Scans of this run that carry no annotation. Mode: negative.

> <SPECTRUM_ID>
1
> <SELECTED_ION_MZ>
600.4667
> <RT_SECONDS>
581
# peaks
600.4650   10000
269.2502   1611
255.2361   510
126.9040   4604

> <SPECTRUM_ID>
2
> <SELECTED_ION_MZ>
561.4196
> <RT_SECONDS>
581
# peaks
561.4188   10000
334.2060   1350
333.2086   2644
241.2188   1736
227.2015   6997
126.9043   1074

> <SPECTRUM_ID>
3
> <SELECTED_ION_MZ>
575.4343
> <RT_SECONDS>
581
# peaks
575.4345   10000
573.4212   4500
510.2661   2046
335.2068   2681
333.2092   6089
321.1719   3137
320.7402   1727
242.2198   2318
241.2164   3044
240.2074   4636
239.1992   9907
227.2026   3955
126.9046   1909

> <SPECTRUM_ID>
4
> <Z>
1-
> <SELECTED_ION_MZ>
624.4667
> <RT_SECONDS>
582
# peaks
624.4670   10000
296.2714   193
295.2637   2092
126.9056   246

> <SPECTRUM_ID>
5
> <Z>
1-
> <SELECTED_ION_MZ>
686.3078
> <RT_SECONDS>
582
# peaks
651.4966   3975
642.5762   4324
641.5751   10000
516.2817   1791
456.2681   2883
313.2951   2708
312.2920   5020
244.0167   2314

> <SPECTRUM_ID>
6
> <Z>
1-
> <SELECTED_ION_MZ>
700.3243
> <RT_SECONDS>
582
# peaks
643.5741   419
642.5773   2549
641.9287   431
641.5720   7207
560.2601   419
517.2875   651
516.2906   1005
496.2807   1567
477.2693   519
476.2745   1247
456.2691   1346
416.2558   729
313.2953   2196
312.2901   10000
305.0086   574
265.9951   464
227.2002   530

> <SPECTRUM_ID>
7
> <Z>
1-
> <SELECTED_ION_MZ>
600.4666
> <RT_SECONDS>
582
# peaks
600.4646   9507
535.3494   970
296.2674   1008
295.2652   1179
270.2536   1160
269.2520   1711
269.2440   1008
126.9057   10000

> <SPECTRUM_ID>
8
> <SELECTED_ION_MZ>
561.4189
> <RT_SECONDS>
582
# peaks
561.4212   10000
425.1359   1298
242.2236   1711
241.2165   2478
227.2024   5986
126.9048   1534

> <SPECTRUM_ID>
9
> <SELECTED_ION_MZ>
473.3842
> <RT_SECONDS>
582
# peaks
473.3858   10000
387.2817   1765

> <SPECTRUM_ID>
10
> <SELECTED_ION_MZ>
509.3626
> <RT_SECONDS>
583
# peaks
465.3119   10000

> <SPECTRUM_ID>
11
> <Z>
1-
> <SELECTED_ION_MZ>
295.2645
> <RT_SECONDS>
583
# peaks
295.2643   10000

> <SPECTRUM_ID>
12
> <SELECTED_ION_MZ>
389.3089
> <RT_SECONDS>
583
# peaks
329.2928   10000

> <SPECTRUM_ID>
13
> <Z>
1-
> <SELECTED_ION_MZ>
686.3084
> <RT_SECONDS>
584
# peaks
651.5047   2017
642.5778   5405
641.5707   10000
516.2918   2944
496.2827   2258
476.2764   2419
312.2919   8872
134.8939   1532
126.9068   2258

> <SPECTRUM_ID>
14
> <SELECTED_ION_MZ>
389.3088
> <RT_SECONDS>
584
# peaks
330.2965   8682
329.2839   10000

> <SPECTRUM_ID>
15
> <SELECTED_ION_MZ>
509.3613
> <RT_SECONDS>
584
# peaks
463.2745   5734
363.1831   10000

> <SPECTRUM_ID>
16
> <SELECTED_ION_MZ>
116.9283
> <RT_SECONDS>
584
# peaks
116.9285   10000
100.9266   3823

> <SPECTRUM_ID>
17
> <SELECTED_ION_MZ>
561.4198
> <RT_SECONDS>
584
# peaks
561.4213   7637
333.2078   3645
255.2315   2610
242.2191   2316
241.2177   5420
227.2044   10000

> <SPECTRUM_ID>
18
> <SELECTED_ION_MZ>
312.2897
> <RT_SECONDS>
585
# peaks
126.9050   10000

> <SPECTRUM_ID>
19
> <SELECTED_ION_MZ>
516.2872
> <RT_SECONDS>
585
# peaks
516.4147   7046
515.4136   10000

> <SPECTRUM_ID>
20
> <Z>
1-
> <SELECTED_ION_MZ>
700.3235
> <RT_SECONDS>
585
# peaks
643.5701   909
642.5767   2588
641.5726   7764
560.2839   442
540.2795   540
517.2864   606
516.2888   934
516.2714   876
496.2837   1016
477.2814   491
476.2762   1442
457.2739   385
456.2754   401
369.2960   524
313.2943   3374
312.2909   10000
284.9910   369
264.9940   590

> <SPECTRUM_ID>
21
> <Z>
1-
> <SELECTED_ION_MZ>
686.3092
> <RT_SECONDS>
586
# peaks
641.5733   10000
496.2820   1838
356.2644   1401
313.2954   2585
312.2896   4485
126.9057   2617

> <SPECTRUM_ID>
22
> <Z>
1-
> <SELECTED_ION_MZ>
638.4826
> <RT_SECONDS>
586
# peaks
638.4832   10000
419.2423   408
307.2634   352
161.0999   648
126.9040   408

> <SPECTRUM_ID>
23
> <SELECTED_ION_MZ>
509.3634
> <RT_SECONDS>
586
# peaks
509.2615   10000

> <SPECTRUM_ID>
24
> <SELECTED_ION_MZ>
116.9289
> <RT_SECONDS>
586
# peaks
116.9284   10000

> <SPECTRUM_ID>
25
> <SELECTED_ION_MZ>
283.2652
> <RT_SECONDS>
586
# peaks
283.2653   10000

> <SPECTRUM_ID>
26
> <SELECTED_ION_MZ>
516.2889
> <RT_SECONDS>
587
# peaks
126.9053   10000

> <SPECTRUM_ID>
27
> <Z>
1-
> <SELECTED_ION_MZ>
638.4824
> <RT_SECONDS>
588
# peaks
638.4821   10000
578.4409   134
456.2596   199
161.1002   392

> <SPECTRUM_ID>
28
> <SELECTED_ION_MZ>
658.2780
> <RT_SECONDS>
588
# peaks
312.2932   10000
285.2632   7666

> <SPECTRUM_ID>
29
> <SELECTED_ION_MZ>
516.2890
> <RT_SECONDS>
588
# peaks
126.9042   10000

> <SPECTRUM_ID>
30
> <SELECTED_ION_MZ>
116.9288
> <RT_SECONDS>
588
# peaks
116.9282   10000
100.9266   5762

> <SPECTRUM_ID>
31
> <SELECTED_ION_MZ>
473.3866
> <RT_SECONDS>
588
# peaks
473.7054   1659
473.3874   10000

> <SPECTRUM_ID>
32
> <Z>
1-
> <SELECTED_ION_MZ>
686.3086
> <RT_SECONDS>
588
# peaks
642.5757   1648
641.5716   10000
607.3004   709
540.2667   843
476.2770   2261
456.2585   920
313.2957   2356
312.2916   2222

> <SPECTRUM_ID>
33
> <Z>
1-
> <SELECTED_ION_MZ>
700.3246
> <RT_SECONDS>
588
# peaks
642.5760   1809
641.5731   7949
540.2756   551
517.2918   487
516.2881   1289
497.2892   560
496.2842   1071
477.2760   584
476.2775   1947
456.2665   957
436.2605   560
436.2511   616
313.2955   1898
312.2904   10000
305.0036   487
284.9988   803
264.9897   706
126.9065   974

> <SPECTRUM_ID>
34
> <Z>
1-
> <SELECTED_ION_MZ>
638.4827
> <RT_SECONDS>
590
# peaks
638.4832   10000
397.2703   189
307.2654   302
161.1010   189
126.9045   184

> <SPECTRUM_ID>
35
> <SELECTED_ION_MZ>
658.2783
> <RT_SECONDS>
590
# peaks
312.2924   7920
284.2550   8052
126.9050   10000

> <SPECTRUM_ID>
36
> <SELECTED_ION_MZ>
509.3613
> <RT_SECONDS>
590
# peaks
428.3241   9463
363.1861   10000

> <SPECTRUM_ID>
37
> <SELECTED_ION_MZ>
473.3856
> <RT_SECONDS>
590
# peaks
473.3832   10000
219.0891   1954

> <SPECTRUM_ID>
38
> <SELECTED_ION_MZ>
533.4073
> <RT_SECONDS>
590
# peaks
475.3886   840
474.3881   3601
473.3855   10000
126.9048   478

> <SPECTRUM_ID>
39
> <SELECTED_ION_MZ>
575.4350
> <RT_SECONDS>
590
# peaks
575.4364   9478
333.2079   2080
242.2187   1311
241.2169   10000
239.2013   769

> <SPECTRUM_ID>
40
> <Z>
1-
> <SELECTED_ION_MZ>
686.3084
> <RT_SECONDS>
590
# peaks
648.7666   1140
642.5759   1578
641.5717   10000
516.2858   1075
496.2825   987
449.2518   965
395.2436   1864
329.2879   877
313.2951   1140
312.2910   3904
304.9987   1031
220.1478   1118
203.0736   855
130.9441   833
126.9031   1031

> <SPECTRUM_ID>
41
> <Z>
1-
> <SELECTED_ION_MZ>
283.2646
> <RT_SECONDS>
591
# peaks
283.2651   10000
221.0771   102

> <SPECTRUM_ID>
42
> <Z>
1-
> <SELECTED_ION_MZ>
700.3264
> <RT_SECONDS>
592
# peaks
642.5709   1602
641.5741   5571
560.2693   336
540.2726   501
516.2855   995
497.2880   521
496.2832   2247
477.2804   652
476.2759   1543
456.2712   706
436.2631   316
426.2789   389
405.0413   310
314.2975   527
313.2944   1793
312.2913   10000
305.0066   363

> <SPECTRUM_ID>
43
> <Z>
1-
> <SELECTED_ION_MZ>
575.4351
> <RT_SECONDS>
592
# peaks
575.4351   6504
333.2120   4543
242.2191   3826
241.2169   10000

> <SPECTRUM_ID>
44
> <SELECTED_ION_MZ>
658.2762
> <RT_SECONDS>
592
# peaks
516.2418   2983
468.2500   2983
284.2590   5405
126.9051   10000

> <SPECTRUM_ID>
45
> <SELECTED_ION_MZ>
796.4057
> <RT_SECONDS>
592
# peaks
796.4069   10000
669.5140   1052
669.4904   1198
668.4946   1882
668.4880   1589
126.9047   3838

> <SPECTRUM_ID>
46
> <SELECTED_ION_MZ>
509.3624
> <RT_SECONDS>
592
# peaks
451.2474   10000
433.2589   6875
255.2331   7812

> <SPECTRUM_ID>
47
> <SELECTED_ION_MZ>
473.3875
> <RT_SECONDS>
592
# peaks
473.3842   10000
457.3577   1763
387.2777   1982
143.0696   1718

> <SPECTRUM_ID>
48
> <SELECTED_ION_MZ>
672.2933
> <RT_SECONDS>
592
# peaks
448.2432   1835
284.2599   10000
282.2832   1055
126.9049   1181

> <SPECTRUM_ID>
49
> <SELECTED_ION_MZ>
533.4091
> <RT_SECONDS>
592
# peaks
475.3901   828
474.3873   4246
473.3848   10000
126.9057   566

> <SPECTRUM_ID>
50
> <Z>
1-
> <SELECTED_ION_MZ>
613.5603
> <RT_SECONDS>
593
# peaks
284.2687   1556
283.2649   10000

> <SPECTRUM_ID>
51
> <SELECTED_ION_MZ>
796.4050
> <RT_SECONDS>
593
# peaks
796.4074   10000
794.4926   1263
669.5000   1208
668.4943   3076
126.9060   1648

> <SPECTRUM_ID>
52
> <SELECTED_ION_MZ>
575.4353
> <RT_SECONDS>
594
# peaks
575.4343   9385
333.2076   2454
242.2207   2107
241.2168   10000

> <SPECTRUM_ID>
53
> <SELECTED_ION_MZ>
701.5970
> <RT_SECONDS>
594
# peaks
643.5761   1433
642.5762   4866
642.5157   367
641.5739   10000
516.2870   946
497.2860   717
496.2833   1019
477.2762   358
476.2734   1221
456.2704   441
436.2627   478
426.2823   441
314.2967   542
313.2928   1028
312.2909   8218
305.0013   487
285.0008   569
126.9027   468

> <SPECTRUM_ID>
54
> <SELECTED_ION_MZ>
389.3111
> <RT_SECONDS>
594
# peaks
329.2935   10000

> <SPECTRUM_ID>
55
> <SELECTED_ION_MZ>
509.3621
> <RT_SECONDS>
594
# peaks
363.1742   10000

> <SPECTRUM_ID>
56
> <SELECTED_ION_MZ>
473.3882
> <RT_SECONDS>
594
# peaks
473.3838   10000
457.3555   1538
387.2751   1940
220.0846   1237
219.0872   3110

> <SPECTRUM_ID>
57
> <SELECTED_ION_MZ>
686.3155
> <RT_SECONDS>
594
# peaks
642.5750   4333
642.5548   3132
641.5721   10000
549.6371   1466
496.2759   2034
437.2912   1234
395.2397   2234
313.2899   2000
312.2920   2800
305.0034   1600
134.8947   4900

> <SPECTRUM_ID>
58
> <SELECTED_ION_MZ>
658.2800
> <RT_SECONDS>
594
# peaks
313.2950   7656
312.2860   6719
284.2616   10000

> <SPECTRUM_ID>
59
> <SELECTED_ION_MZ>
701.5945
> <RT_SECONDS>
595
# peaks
643.5828   961
643.5751   937
642.5781   4182
641.5719   10000
540.2684   504
516.2831   834
497.2848   323
496.2760   764
477.2738   362
476.2755   1354
457.2741   323
456.2734   394
313.2973   1937
312.2915   5581
305.0059   464
287.0065   457

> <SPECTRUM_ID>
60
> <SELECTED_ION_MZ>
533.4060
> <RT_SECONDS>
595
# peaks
475.3907   991
474.3888   2893
473.3852   10000
126.9043   419

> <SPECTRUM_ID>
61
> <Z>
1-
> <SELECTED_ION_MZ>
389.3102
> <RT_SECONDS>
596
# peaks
330.2933   7310
329.2914   10000
329.2736   4871

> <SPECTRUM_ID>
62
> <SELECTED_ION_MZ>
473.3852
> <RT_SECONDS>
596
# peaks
473.3875   10000
457.3569   1382

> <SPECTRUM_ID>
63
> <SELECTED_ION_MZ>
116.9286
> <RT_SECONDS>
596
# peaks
116.9288   10000
100.9255   4590

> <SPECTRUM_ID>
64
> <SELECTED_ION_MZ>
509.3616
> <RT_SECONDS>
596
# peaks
228.2039   10000

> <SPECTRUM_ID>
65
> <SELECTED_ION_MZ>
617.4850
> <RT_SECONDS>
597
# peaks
617.4796   4634
603.4462   1511
602.4533   2922
601.4515   7178
532.3696   2720
531.3732   6274
365.1888   983
364.1935   1335
364.1802   932
363.1846   10000
353.7341   1209
285.2709   2191
284.2696   1990
126.9033   1158

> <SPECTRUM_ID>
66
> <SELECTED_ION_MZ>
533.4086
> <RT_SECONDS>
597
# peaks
475.3854   449
474.3876   3489
473.3846   10000
126.9035   410

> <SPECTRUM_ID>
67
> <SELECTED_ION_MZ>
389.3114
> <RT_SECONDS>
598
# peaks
329.2887   10000

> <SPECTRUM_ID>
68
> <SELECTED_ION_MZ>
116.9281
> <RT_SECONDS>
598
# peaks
116.9287   10000
100.9268   4939

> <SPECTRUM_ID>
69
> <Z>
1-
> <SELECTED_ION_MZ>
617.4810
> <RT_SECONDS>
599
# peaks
617.4825   5347
603.4446   1063
602.4510   3276
601.4513   10000
533.3721   1437
532.3708   3794
531.3719   7847
364.1888   2615
363.1874   8159
310.2840   1293
284.2673   1753
283.2656   1265

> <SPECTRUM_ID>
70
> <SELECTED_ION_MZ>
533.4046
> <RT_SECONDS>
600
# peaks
475.3884   693
474.3868   3906
473.3849   10000
293.1695   310

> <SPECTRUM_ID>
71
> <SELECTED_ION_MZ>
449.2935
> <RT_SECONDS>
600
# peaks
434.2657   2360
433.2635   4844
364.1851   2568
363.1850   10000

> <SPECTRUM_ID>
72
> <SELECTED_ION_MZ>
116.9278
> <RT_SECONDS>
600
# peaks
116.9291   10000
100.9275   4153

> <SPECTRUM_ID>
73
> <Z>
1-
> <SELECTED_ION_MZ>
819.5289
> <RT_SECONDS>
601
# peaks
819.5290   10000

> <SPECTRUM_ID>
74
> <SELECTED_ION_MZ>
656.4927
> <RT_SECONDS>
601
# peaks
656.4926   10000
374.2356   4570
313.2873   1523
312.2907   2031
281.2495   1797
126.9045   1445

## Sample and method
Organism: Asparagopsis taxiformis
Acquired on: Bruker timsTOF
Preparation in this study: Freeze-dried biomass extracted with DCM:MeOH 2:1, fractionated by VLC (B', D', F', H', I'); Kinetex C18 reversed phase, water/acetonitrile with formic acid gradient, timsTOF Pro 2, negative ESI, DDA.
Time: Winter
Sampling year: 2022
Extract: crude extract
Material: gametophyte thalli
Sample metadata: fractiontype: Crude
Study: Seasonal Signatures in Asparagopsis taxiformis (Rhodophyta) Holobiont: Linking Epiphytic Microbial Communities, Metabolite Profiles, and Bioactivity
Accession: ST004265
